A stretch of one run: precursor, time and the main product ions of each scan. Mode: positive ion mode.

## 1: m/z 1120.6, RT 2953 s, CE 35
mz=1102.6 int=1.00 | mz=1103.6 int=0.71 | mz=1007.5 int=0.63 | mz=1092.6 int=0.52 | mz=989.5 int=0.19 | mz=1021.5 int=0.19 | mz=1075.6 int=0.15 | mz=1101.8 int=0.15 | mz=991.5 int=0.15 | mz=1085.5 int=0.13

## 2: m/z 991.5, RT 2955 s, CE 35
mz=973.7 int=1.00 | mz=878.6 int=0.89 | mz=974.5 int=0.79 | mz=963.6 int=0.54 | mz=972.9 int=0.38 | mz=877.7 int=0.24 | mz=860.5 int=0.22 | mz=892.4 int=0.19 | mz=946.6 int=0.18 | mz=963.0 int=0.17

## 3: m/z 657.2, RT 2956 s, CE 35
mz=638.8 int=1.00 | mz=366.3 int=0.66 | mz=639.5 int=0.49 | mz=204.1 int=0.34 | mz=638.1 int=0.25 | mz=620.7 int=0.23 | mz=611.0 int=0.20 | mz=274.1 int=0.20 | mz=562.8 int=0.19 | mz=637.1 int=0.17

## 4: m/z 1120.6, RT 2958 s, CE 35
mz=1102.7 int=1.00 | mz=1103.6 int=0.97 | mz=1092.7 int=0.70 | mz=1007.7 int=0.63 | mz=1021.5 int=0.35 | mz=1101.9 int=0.32 | mz=878.3 int=0.28 | mz=1006.9 int=0.22 | mz=1075.6 int=0.21 | mz=991.8 int=0.19

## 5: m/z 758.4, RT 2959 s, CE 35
mz=740.3 int=1.00 | mz=741.5 int=0.48 | mz=714.5 int=0.22 | mz=698.2 int=0.12 | mz=739.1 int=0.11 | mz=722.0 int=0.11 | mz=723.2 int=0.11 | mz=602.3 int=0.09 | mz=737.9 int=0.09 | mz=680.3 int=0.09

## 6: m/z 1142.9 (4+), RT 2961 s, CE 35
mz=1438.2 int=1.00 | mz=1201.5 int=0.93 | mz=1045.6 int=0.78 | mz=932.4 int=0.73 | mz=1124.6 int=0.72 | mz=1437.3 int=0.68 | mz=1213.3 int=0.47 | mz=959.2 int=0.41 | mz=1125.5 int=0.40 | mz=953.1 int=0.36

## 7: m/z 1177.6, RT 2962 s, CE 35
mz=1159.5 int=1.00 | mz=1160.4 int=0.51 | mz=1064.4 int=0.47 | mz=878.4 int=0.39 | mz=1149.7 int=0.32 | mz=991.6 int=0.30 | mz=1078.6 int=0.24 | mz=860.5 int=0.19 | mz=1161.6 int=0.16 | mz=1132.4 int=0.15

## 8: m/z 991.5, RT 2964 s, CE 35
mz=973.5 int=1.00 | mz=974.5 int=0.90 | mz=878.5 int=0.72 | mz=963.6 int=0.63 | mz=972.6 int=0.36 | mz=946.5 int=0.23 | mz=860.4 int=0.22 | mz=956.3 int=0.20 | mz=877.9 int=0.19 | mz=892.6 int=0.19

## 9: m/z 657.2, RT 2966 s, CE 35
mz=639.2 int=1.00 | mz=366.2 int=0.77 | mz=638.5 int=0.38 | mz=621.0 int=0.31 | mz=274.2 int=0.24 | mz=204.0 int=0.21 | mz=637.2 int=0.19 | mz=543.0 int=0.18 | mz=562.7 int=0.17 | mz=640.1 int=0.17

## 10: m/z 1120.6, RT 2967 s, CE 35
mz=1102.6 int=1.00 | mz=1103.6 int=0.72 | mz=1092.6 int=0.48 | mz=1007.7 int=0.44 | mz=1101.8 int=0.42 | mz=878.5 int=0.24 | mz=1005.9 int=0.20 | mz=1007.0 int=0.17 | mz=1021.5 int=0.16 | mz=860.6 int=0.15

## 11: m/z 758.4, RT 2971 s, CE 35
mz=740.6 int=1.00 | mz=739.8 int=0.50 | mz=741.5 int=0.37 | mz=722.2 int=0.25 | mz=698.7 int=0.23 | mz=714.6 int=0.22 | mz=712.0 int=0.14 | mz=644.0 int=0.13 | mz=695.0 int=0.13 | mz=737.9 int=0.12

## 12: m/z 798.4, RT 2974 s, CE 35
mz=669.4 int=1.00 | mz=780.5 int=0.23 | mz=770.5 int=0.23 | mz=779.7 int=0.21 | mz=781.4 int=0.12 | mz=753.4 int=0.07 | mz=761.9 int=0.07 | mz=683.9 int=0.05 | mz=726.5 int=0.05 | mz=752.1 int=0.05

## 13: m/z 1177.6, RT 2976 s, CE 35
mz=1159.7 int=1.00 | mz=1160.8 int=0.78 | mz=1149.6 int=0.45 | mz=1048.6 int=0.37 | mz=878.4 int=0.33 | mz=1064.7 int=0.32 | mz=860.7 int=0.31 | mz=1102.5 int=0.26 | mz=1078.6 int=0.23 | mz=1063.9 int=0.23

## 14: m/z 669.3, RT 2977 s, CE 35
mz=651.4 int=1.00 | mz=597.3 int=0.95 | mz=650.5 int=0.77 | mz=652.3 int=0.34 | mz=554.6 int=0.24 | mz=466.2 int=0.23 | mz=343.2 int=0.23 | mz=571.4 int=0.21 | mz=633.1 int=0.19 | mz=648.9 int=0.18

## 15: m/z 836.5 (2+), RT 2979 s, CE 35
mz=818.2 int=1.00 | mz=1045.7 int=0.89 | mz=932.4 int=0.52 | mz=819.1 int=0.45 | mz=627.4 int=0.42 | mz=722.3 int=0.41 | mz=758.4 int=0.31 | mz=714.7 int=0.30 | mz=740.5 int=0.30 | mz=800.0 int=0.27

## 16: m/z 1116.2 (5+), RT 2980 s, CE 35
mz=1103.4 int=1.00 | mz=951.5 int=0.74 | mz=1098.2 int=0.68 | mz=1100.2 int=0.62 | mz=1097.2 int=0.61 | mz=1229.0 int=0.60 | mz=1201.8 int=0.56 | mz=836.7 int=0.54 | mz=1099.2 int=0.52 | mz=1008.6 int=0.51

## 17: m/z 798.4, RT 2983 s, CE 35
mz=669.4 int=1.00 | mz=780.3 int=0.35 | mz=770.4 int=0.22 | mz=761.8 int=0.10 | mz=779.4 int=0.10 | mz=781.5 int=0.10 | mz=753.9 int=0.08 | mz=738.6 int=0.08 | mz=343.1 int=0.07 | mz=751.8 int=0.06

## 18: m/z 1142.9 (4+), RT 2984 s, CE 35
mz=1438.1 int=1.00 | mz=1213.3 int=0.87 | mz=1438.8 int=0.84 | mz=951.4 int=0.77 | mz=1126.7 int=0.76 | mz=1124.6 int=0.74 | mz=1201.6 int=0.70 | mz=1437.4 int=0.69 | mz=1125.5 int=0.63 | mz=932.6 int=0.57

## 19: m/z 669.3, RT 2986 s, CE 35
mz=651.2 int=1.00 | mz=597.3 int=0.83 | mz=652.3 int=0.32 | mz=343.2 int=0.27 | mz=650.4 int=0.27 | mz=624.8 int=0.24 | mz=632.9 int=0.23 | mz=555.1 int=0.19 | mz=648.9 int=0.17 | mz=571.4 int=0.14

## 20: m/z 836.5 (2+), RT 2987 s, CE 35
mz=818.1 int=1.00 | mz=932.5 int=0.81 | mz=1045.5 int=0.59 | mz=819.0 int=0.54 | mz=721.9 int=0.39 | mz=601.6 int=0.36 | mz=627.5 int=0.34 | mz=740.5 int=0.33 | mz=758.5 int=0.32 | mz=817.4 int=0.31

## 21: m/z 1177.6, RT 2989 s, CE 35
mz=1159.7 int=1.00 | mz=1159.0 int=0.83 | mz=1160.6 int=0.70 | mz=1149.7 int=0.64 | mz=1064.5 int=0.56 | mz=878.5 int=0.43 | mz=1133.1 int=0.42 | mz=1102.6 int=0.41 | mz=850.3 int=0.31 | mz=1062.9 int=0.29

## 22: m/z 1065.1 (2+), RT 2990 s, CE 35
mz=1045.8 int=1.00 | mz=951.1 int=0.97 | mz=932.6 int=0.94 | mz=1201.7 int=0.90 | mz=1046.7 int=0.84 | mz=1047.7 int=0.76 | mz=836.6 int=0.60 | mz=1315.0 int=0.44 | mz=1029.4 int=0.43 | mz=1202.8 int=0.42

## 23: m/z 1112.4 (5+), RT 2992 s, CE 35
mz=1225.0 int=1.00 | mz=959.1 int=0.82 | mz=1053.1 int=0.77 | mz=1196.3 int=0.70 | mz=1437.6 int=0.62 | mz=1281.8 int=0.49 | mz=953.2 int=0.48 | mz=932.5 int=0.45 | mz=1143.2 int=0.44 | mz=1253.0 int=0.43

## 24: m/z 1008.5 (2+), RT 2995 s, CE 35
mz=836.8 int=1.00 | mz=951.3 int=0.99 | mz=932.6 int=0.64 | mz=1045.6 int=0.64 | mz=1201.7 int=0.46 | mz=971.6 int=0.43 | mz=972.6 int=0.30 | mz=991.7 int=0.30 | mz=952.1 int=0.30 | mz=990.8 int=0.30

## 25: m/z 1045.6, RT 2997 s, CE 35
mz=1027.6 int=1.00 | mz=1026.8 int=0.47 | mz=1028.7 int=0.41 | mz=1001.6 int=0.38 | mz=1015.6 int=0.32 | mz=758.4 int=0.25 | mz=1009.5 int=0.22 | mz=1010.5 int=0.20 | mz=997.6 int=0.15 | mz=930.8 int=0.15

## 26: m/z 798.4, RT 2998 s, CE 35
mz=669.4 int=1.00 | mz=780.2 int=0.41 | mz=770.4 int=0.22 | mz=781.4 int=0.19 | mz=779.3 int=0.14 | mz=754.2 int=0.08 | mz=683.6 int=0.05 | mz=726.3 int=0.05 | mz=762.9 int=0.04 | mz=777.7 int=0.04

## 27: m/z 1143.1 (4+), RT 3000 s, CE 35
mz=1437.3 int=1.00 | mz=1438.3 int=0.97 | mz=1124.6 int=0.58 | mz=1045.7 int=0.54 | mz=1201.9 int=0.49 | mz=1113.7 int=0.47 | mz=758.6 int=0.38 | mz=932.5 int=0.37 | mz=1125.5 int=0.35 | mz=1075.6 int=0.34

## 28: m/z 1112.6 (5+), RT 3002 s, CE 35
mz=1225.5 int=1.00 | mz=1224.7 int=0.85 | mz=1171.6 int=0.75 | mz=1253.0 int=0.49 | mz=1053.6 int=0.48 | mz=958.8 int=0.47 | mz=1220.5 int=0.45 | mz=1202.0 int=0.44 | mz=1052.9 int=0.43 | mz=1437.4 int=0.42

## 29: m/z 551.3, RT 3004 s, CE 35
mz=534.2 int=1.00 | mz=533.1 int=0.97 | mz=523.2 int=0.27 | mz=252.2 int=0.20 | mz=532.3 int=0.18 | mz=506.3 int=0.16 | mz=437.1 int=0.16 | mz=515.5 int=0.15 | mz=438.2 int=0.14 | mz=507.4 int=0.12

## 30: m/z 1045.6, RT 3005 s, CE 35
mz=1027.6 int=1.00 | mz=1015.6 int=0.32 | mz=1028.5 int=0.28 | mz=1001.7 int=0.18 | mz=1026.8 int=0.16 | mz=930.7 int=0.12 | mz=931.6 int=0.11 | mz=1010.5 int=0.11 | mz=1001.1 int=0.10 | mz=758.5 int=0.09

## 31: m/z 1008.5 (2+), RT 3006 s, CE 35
mz=836.7 int=1.00 | mz=1201.7 int=0.76 | mz=932.5 int=0.74 | mz=951.1 int=0.69 | mz=1045.6 int=0.67 | mz=951.8 int=0.65 | mz=971.5 int=0.54 | mz=990.3 int=0.39 | mz=1202.8 int=0.39 | mz=845.5 int=0.37

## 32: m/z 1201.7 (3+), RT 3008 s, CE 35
mz=1183.8 int=1.00 | mz=1184.7 int=0.91 | mz=1183.1 int=0.60 | mz=1157.8 int=0.54 | mz=1171.7 int=0.42 | mz=1141.9 int=0.36 | mz=1141.2 int=0.32 | mz=1045.5 int=0.31 | mz=1166.8 int=0.27 | mz=1180.5 int=0.27

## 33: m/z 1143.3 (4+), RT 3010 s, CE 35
mz=1124.7 int=1.00 | mz=1437.8 int=0.77 | mz=1438.7 int=0.62 | mz=1106.6 int=0.56 | mz=1125.5 int=0.48 | mz=1122.8 int=0.44 | mz=1045.5 int=0.44 | mz=953.0 int=0.42 | mz=1213.0 int=0.42 | mz=932.5 int=0.42

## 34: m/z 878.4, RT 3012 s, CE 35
mz=861.4 int=1.00 | mz=860.5 int=0.77 | mz=850.6 int=0.50 | mz=765.6 int=0.45 | mz=859.6 int=0.34 | mz=833.5 int=0.20 | mz=779.3 int=0.19 | mz=843.3 int=0.17 | mz=551.2 int=0.15 | mz=763.6 int=0.12

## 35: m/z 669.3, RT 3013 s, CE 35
mz=597.3 int=1.00 | mz=651.3 int=0.89 | mz=650.6 int=0.70 | mz=652.3 int=0.53 | mz=554.4 int=0.35 | mz=632.7 int=0.34 | mz=466.4 int=0.34 | mz=343.2 int=0.30 | mz=571.1 int=0.24 | mz=327.2 int=0.23

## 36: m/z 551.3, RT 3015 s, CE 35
mz=533.1 int=1.00 | mz=534.3 int=0.90 | mz=523.4 int=0.26 | mz=437.1 int=0.14 | mz=515.0 int=0.14 | mz=252.2 int=0.13 | mz=506.3 int=0.13 | mz=532.2 int=0.11 | mz=516.2 int=0.11 | mz=505.0 int=0.09

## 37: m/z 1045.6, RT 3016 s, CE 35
mz=1027.4 int=1.00 | mz=1028.6 int=0.28 | mz=1015.7 int=0.17 | mz=1009.6 int=0.15 | mz=1001.5 int=0.14 | mz=1008.9 int=0.11 | mz=1030.3 int=0.11 | mz=998.0 int=0.11 | mz=758.3 int=0.11 | mz=1024.9 int=0.10

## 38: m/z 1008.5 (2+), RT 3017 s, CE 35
mz=951.7 int=1.00 | mz=932.5 int=0.86 | mz=836.5 int=0.78 | mz=951.1 int=0.65 | mz=991.8 int=0.62 | mz=990.8 int=0.57 | mz=1201.7 int=0.55 | mz=1045.6 int=0.55 | mz=837.3 int=0.52 | mz=971.6 int=0.47

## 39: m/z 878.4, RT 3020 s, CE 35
mz=860.5 int=1.00 | mz=861.5 int=0.92 | mz=850.4 int=0.73 | mz=765.4 int=0.58 | mz=859.7 int=0.36 | mz=843.4 int=0.21 | mz=833.4 int=0.20 | mz=761.4 int=0.18 | mz=842.3 int=0.17 | mz=551.4 int=0.16

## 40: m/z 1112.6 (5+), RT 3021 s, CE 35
mz=959.1 int=1.00 | mz=1225.3 int=0.91 | mz=1224.7 int=0.72 | mz=1201.5 int=0.66 | mz=1171.7 int=0.66 | mz=1281.8 int=0.64 | mz=1220.6 int=0.53 | mz=932.5 int=0.47 | mz=1437.6 int=0.45 | mz=1344.0 int=0.45

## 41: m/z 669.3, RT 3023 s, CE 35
mz=651.0 int=1.00 | mz=597.4 int=0.93 | mz=652.3 int=0.42 | mz=633.0 int=0.35 | mz=343.3 int=0.29 | mz=466.2 int=0.27 | mz=575.1 int=0.26 | mz=571.4 int=0.25 | mz=649.0 int=0.21 | mz=554.6 int=0.21

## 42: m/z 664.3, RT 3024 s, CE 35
mz=647.4 int=1.00 | mz=645.7 int=1.00 | mz=646.4 int=0.79 | mz=636.3 int=0.48 | mz=551.1 int=0.34 | mz=643.8 int=0.24 | mz=619.4 int=0.23 | mz=549.9 int=0.21 | mz=604.8 int=0.21 | mz=617.9 int=0.21

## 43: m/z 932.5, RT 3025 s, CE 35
mz=914.5 int=1.00 | mz=913.9 int=0.64 | mz=915.4 int=0.61 | mz=902.6 int=0.44 | mz=895.9 int=0.28 | mz=872.7 int=0.27 | mz=896.8 int=0.23 | mz=884.5 int=0.22 | mz=817.6 int=0.20 | mz=885.9 int=0.20

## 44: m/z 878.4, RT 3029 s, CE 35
mz=860.5 int=1.00 | mz=861.5 int=0.91 | mz=850.5 int=0.63 | mz=765.4 int=0.56 | mz=859.6 int=0.31 | mz=833.5 int=0.26 | mz=763.4 int=0.16 | mz=761.4 int=0.15 | mz=843.3 int=0.14 | mz=779.4 int=0.13

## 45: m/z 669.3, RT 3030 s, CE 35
mz=597.4 int=1.00 | mz=650.8 int=0.84 | mz=651.6 int=0.41 | mz=652.4 int=0.36 | mz=633.0 int=0.26 | mz=343.3 int=0.25 | mz=649.0 int=0.22 | mz=555.1 int=0.20 | mz=466.4 int=0.19 | mz=609.9 int=0.17

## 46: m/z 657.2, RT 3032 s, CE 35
mz=639.0 int=1.00 | mz=366.1 int=0.38 | mz=620.7 int=0.24 | mz=638.1 int=0.21 | mz=274.0 int=0.16 | mz=611.2 int=0.16 | mz=204.0 int=0.15 | mz=636.9 int=0.13 | mz=562.8 int=0.13 | mz=640.1 int=0.13

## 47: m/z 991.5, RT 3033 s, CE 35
mz=973.6 int=1.00 | mz=974.6 int=0.83 | mz=878.5 int=0.75 | mz=972.7 int=0.49 | mz=963.7 int=0.35 | mz=963.0 int=0.26 | mz=946.6 int=0.22 | mz=892.5 int=0.20 | mz=876.7 int=0.18 | mz=955.8 int=0.18

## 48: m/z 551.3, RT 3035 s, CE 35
mz=533.1 int=1.00 | mz=534.2 int=0.84 | mz=523.3 int=0.21 | mz=532.3 int=0.21 | mz=437.1 int=0.21 | mz=456.9 int=0.15 | mz=515.1 int=0.14 | mz=507.0 int=0.13 | mz=252.1 int=0.12 | mz=506.2 int=0.12

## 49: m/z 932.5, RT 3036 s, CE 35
mz=913.8 int=1.00 | mz=914.6 int=0.84 | mz=915.5 int=0.36 | mz=888.6 int=0.34 | mz=902.5 int=0.33 | mz=758.5 int=0.32 | mz=895.6 int=0.27 | mz=885.8 int=0.21 | mz=911.9 int=0.21 | mz=818.1 int=0.20

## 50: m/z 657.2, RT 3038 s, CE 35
mz=638.9 int=1.00 | mz=366.0 int=0.39 | mz=621.1 int=0.27 | mz=543.1 int=0.17 | mz=640.0 int=0.15 | mz=637.1 int=0.14 | mz=274.1 int=0.11 | mz=613.0 int=0.11 | mz=610.9 int=0.10 | mz=563.0 int=0.09

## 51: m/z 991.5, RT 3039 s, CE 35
mz=973.6 int=1.00 | mz=878.5 int=0.84 | mz=974.6 int=0.82 | mz=972.7 int=0.68 | mz=963.6 int=0.39 | mz=946.5 int=0.32 | mz=876.7 int=0.29 | mz=962.8 int=0.24 | mz=892.5 int=0.23 | mz=945.3 int=0.20

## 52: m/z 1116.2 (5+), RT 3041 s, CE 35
mz=1102.9 int=1.00 | mz=1097.8 int=1.00 | mz=1103.6 int=0.80 | mz=1099.8 int=0.75 | mz=1095.3 int=0.59 | mz=1229.0 int=0.57 | mz=1201.8 int=0.55 | mz=1096.9 int=0.55 | mz=1275.0 int=0.52 | mz=1257.5 int=0.52

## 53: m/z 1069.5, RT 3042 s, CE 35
mz=1041.6 int=1.00 | mz=1025.7 int=0.57 | mz=1051.6 int=0.54 | mz=669.5 int=0.28 | mz=1050.8 int=0.23 | mz=1023.6 int=0.12 | mz=955.0 int=0.12 | mz=998.6 int=0.11 | mz=1052.5 int=0.11 | mz=1033.5 int=0.11

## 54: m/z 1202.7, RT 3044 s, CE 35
mz=1183.8 int=1.00 | mz=1184.8 int=0.83 | mz=1158.6 int=0.37 | mz=1185.8 int=0.33 | mz=1141.8 int=0.28 | mz=1157.6 int=0.27 | mz=826.5 int=0.26 | mz=951.7 int=0.25 | mz=1142.8 int=0.24 | mz=1045.8 int=0.20

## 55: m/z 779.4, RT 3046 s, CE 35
mz=761.2 int=1.00 | mz=762.3 int=0.91 | mz=664.4 int=0.45 | mz=666.3 int=0.38 | mz=551.2 int=0.32 | mz=751.4 int=0.27 | mz=480.3 int=0.26 | mz=744.3 int=0.23 | mz=743.1 int=0.19 | mz=758.5 int=0.15

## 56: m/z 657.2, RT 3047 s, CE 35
mz=639.1 int=1.00 | mz=366.1 int=0.44 | mz=638.3 int=0.34 | mz=543.0 int=0.22 | mz=620.9 int=0.22 | mz=204.0 int=0.21 | mz=274.1 int=0.20 | mz=640.0 int=0.17 | mz=563.0 int=0.17 | mz=637.1 int=0.16

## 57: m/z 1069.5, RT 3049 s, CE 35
mz=1041.5 int=1.00 | mz=1051.5 int=0.83 | mz=1025.8 int=0.41 | mz=669.5 int=0.35 | mz=1052.6 int=0.15 | mz=1025.1 int=0.13 | mz=1050.6 int=0.13 | mz=954.3 int=0.12 | mz=997.6 int=0.11 | mz=998.5 int=0.11

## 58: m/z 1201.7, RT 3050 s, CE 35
mz=1183.7 int=1.00 | mz=1141.6 int=0.49 | mz=1129.4 int=0.39 | mz=1184.8 int=0.37 | mz=1166.8 int=0.31 | mz=1157.6 int=0.25 | mz=783.7 int=0.21 | mz=1165.8 int=0.17 | mz=826.6 int=0.15 | mz=1046.5 int=0.15

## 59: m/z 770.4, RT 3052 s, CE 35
mz=669.3 int=1.00 | mz=752.1 int=0.30 | mz=655.8 int=0.09 | mz=723.9 int=0.08 | mz=749.9 int=0.08 | mz=753.1 int=0.08 | mz=733.8 int=0.08 | mz=710.8 int=0.08 | mz=751.4 int=0.08 | mz=734.9 int=0.05

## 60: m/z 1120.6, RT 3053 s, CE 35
mz=1102.0 int=1.00 | mz=1102.9 int=0.85 | mz=1103.7 int=0.59 | mz=1092.6 int=0.47 | mz=1007.4 int=0.37 | mz=1021.7 int=0.29 | mz=1085.1 int=0.25 | mz=779.5 int=0.19 | mz=1073.7 int=0.18 | mz=1005.6 int=0.17

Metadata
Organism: Homo sapiens
MS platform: Thermo LTQ XL
This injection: material: sweat; treatment: exercise on treadmill; method: gel loaded with 175ug_Peptide; fraction: gel slice 5; chromatography: Reversed phase; Easy-Spray PepMap 50µm x 150µm, 100Å, 2µm
Data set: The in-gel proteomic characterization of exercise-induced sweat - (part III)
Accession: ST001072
